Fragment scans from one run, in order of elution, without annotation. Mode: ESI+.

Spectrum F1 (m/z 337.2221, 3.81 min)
strong (>30%): 56.964 58.948 87.095 95.055 123.030 135.140 319.151
medium (5-30%): 68.999 83.118 97.073 126.944 137.178 197.081 219.005 235.162 240.903 301.237 309.285

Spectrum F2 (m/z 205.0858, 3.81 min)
strong (>30%): 56.975 93.067 100.111 106.941 149.062 150.004 162.098 163.941 188.091
medium (5-30%): 69.962 79.983 81.089 86.094 120.973 122.099 135.034 140.092 146.030

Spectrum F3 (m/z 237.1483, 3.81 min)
strong (>30%): 57.008 58.913 81.025 94.979 105.086 107.008 109.135 111.009 121.126 135.091 137.039 140.923 149.015 177.069 179.023 191.128 219.120 219.955

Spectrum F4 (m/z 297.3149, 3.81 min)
strong (>30%): 54.898 56.960 225.147 227.088
medium (5-30%): 68.955 72.953 80.962 82.999 93.038 95.061 97.082 109.144 120.985 123.053 226.141 229.040 280.948 282.990

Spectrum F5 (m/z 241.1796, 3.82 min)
strong (>30%): 54.957 57.002 68.992 83.011 95.050 97.096 105.083 111.063 157.015 158.971 196.952 223.057
medium (5-30%): 71.016 81.049 85.069 107.032 114.053 149.140

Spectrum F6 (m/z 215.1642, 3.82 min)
strong (>30%): 100.000 121.066
medium (5-30%): 42.929 55.036 57.043 69.072 70.901 81.036 83.069 95.047 97.033 98.986 105.059 123.109 128.136 133.069 159.012 197.134

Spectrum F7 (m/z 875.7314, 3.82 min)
strong (>30%): 449.291 709.530
medium (5-30%): 90.957 107.988 133.856 148.856 331.388 370.002 380.861 399.130 404.949 459.375 513.560 530.537 616.657 665.612 689.885 726.028

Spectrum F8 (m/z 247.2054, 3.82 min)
strong (>30%): 100.038 116.064 163.052 224.048
medium (5-30%): 58.920 68.968 81.051 94.990 121.100 142.969 149.040 152.036 159.065 161.014 173.048 177.092 204.961 228.890

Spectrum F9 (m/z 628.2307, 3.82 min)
strong (>30%): 166.992 221.032 222.225 223.063 224.967 227.074 228.013 238.811 240.043 240.768 241.078 300.145 300.990 301.936 370.884 408.192 412.934 465.968

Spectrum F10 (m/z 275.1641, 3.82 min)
strong (>30%): 57.021 68.997 70.995 95.013 105.122 110.917 135.129 141.090 146.960 150.911 163.087 186.849 191.230 202.941 247.014 256.793 257.268 257.958

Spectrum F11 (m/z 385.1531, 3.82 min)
strong (>30%): 111.085 129.023 147.181
medium (5-30%): 56.976 71.098 73.023 88.951 90.999 100.999 149.030 161.853 225.048 226.969 227.926 241.015 242.023 284.829 354.906

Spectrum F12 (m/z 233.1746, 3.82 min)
strong (>30%): 56.894 58.907 215.065
medium (5-30%): 68.977 101.001 105.061 119.056 121.047 131.015 135.017 145.026 157.104 159.006 162.913 173.056 177.139 187.065 191.096

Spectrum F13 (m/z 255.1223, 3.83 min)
strong (>30%): 57.028 69.000 80.967 83.034 85.090 87.946 95.015 97.036 98.984 109.019 114.108 121.061 125.134 137.003 142.070 149.018 219.186 227.074

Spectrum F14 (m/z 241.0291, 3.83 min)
strong (>30%): 126.057 157.957 159.904 215.919
medium (5-30%): 55.016 56.909 88.029 114.033 141.871 158.890 176.136 185.963 197.983 207.145 213.850 214.192 224.223 234.110

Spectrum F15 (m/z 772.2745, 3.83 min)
strong (>30%): 224.980 238.923 295.248 300.970
medium (5-30%): 166.967 168.027 222.106 227.787 239.883 294.929 337.096 355.951 370.163 370.922 372.280 576.723 604.150 619.248

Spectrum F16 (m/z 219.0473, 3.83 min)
strong (>30%): 73.063 91.038
medium (5-30%): 94.907 104.991 143.084 160.985
weak (<5%): 57.008 74.912 123.103

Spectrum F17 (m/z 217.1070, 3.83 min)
strong (>30%): 95.009 140.976
medium (5-30%): 77.016 105.038

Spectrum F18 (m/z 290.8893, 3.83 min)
strong (>30%): 56.964 58.985 105.005 121.142 147.029 197.051
medium (5-30%): 94.966 98.949 115.072 162.993 201.029 212.778 215.081 218.944 226.934 255.319 261.966 273.196

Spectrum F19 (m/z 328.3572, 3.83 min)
strong (>30%): 221.169 224.966 239.044
medium (5-30%): 57.030 71.092 72.919 91.079 99.005 111.028 153.984 202.121 226.992 238.232 243.828
weak (<5%): 68.944 83.929 88.085 95.018

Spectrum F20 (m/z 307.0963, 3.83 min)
strong (>30%): 101.030
medium (5-30%): 56.954 58.916 73.023 99.063 102.081 120.927 121.980 149.946 166.180 212.879 214.096 248.969 290.320 290.904
weak (<5%): 84.871 96.958 238.303

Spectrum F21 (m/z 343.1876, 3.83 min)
strong (>30%): 73.008 91.006 105.072 163.054 240.276 326.989 343.187
medium (5-30%): 57.055 74.978 83.077 93.016 99.012 101.061 202.038 219.837 220.280 297.097 325.113

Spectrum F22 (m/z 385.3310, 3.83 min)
strong (>30%): 99.016 221.083 225.104 239.076
medium (5-30%): 72.980 91.011 149.040 160.082 166.960 226.990 244.009 295.124 299.070

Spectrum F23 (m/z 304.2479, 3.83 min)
strong (>30%): 69.078 113.043
medium (5-30%): 54.959 70.964 73.080 88.073 98.997 123.086 142.052 143.117 198.877 213.023 215.135 222.981 251.067 286.043 287.011
weak (<5%): 137.058

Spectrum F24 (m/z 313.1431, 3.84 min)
strong (>30%): 54.900 81.061 90.986 91.942 139.119 149.049 203.145 226.051
medium (5-30%): 55.929 56.918 68.936 92.923 121.002 149.941 151.077 185.049 225.182 227.047

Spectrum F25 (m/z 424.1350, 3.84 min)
strong (>30%): 98.945
medium (5-30%): 352.074
weak (<5%): 56.919 208.992 307.204 395.924

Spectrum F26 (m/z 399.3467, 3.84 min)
strong (>30%): 71.098 83.063 88.122 101.083 129.046 142.813 199.193 215.042 240.761 259.019
medium (5-30%): 58.075 72.031 98.913 129.877 200.128 256.167 300.079 365.163

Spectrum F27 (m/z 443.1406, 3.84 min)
strong (>30%): 203.059
medium (5-30%): 56.919 71.040 121.090 139.155 185.154
weak (<5%): 239.068

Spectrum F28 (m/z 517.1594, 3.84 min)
strong (>30%): 221.014 225.035 239.062
medium (5-30%): 72.986 90.936 149.090 227.130 295.116 312.912 355.054 359.116 392.004 420.353 435.079 448.804
weak (<5%): 272.925 375.292 499.855

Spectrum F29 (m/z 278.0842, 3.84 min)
strong (>30%): 59.973 260.067
medium (5-30%): 81.013 98.936 101.048 108.946 110.954 133.007 163.209 176.127 186.931 190.065 215.138 221.924 231.939 235.943 236.264 250.064

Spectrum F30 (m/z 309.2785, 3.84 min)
strong (>30%): 58.945
medium (5-30%): 56.974 122.970
weak (<5%): 291.074

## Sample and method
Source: Homo sapiens
MS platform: Orbitrap Eclipse
Study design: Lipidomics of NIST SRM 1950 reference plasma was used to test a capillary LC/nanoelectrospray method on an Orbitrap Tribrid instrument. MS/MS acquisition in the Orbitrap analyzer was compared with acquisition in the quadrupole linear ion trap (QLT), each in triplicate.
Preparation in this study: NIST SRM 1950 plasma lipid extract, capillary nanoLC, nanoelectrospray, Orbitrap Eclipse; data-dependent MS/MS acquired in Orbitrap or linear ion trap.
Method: MS/MS in quadrupole linear ion trap
Material: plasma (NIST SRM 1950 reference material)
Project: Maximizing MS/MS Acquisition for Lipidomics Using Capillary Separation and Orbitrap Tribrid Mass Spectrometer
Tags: lipidomics, nanoLC, tribrid instrument
MassIVE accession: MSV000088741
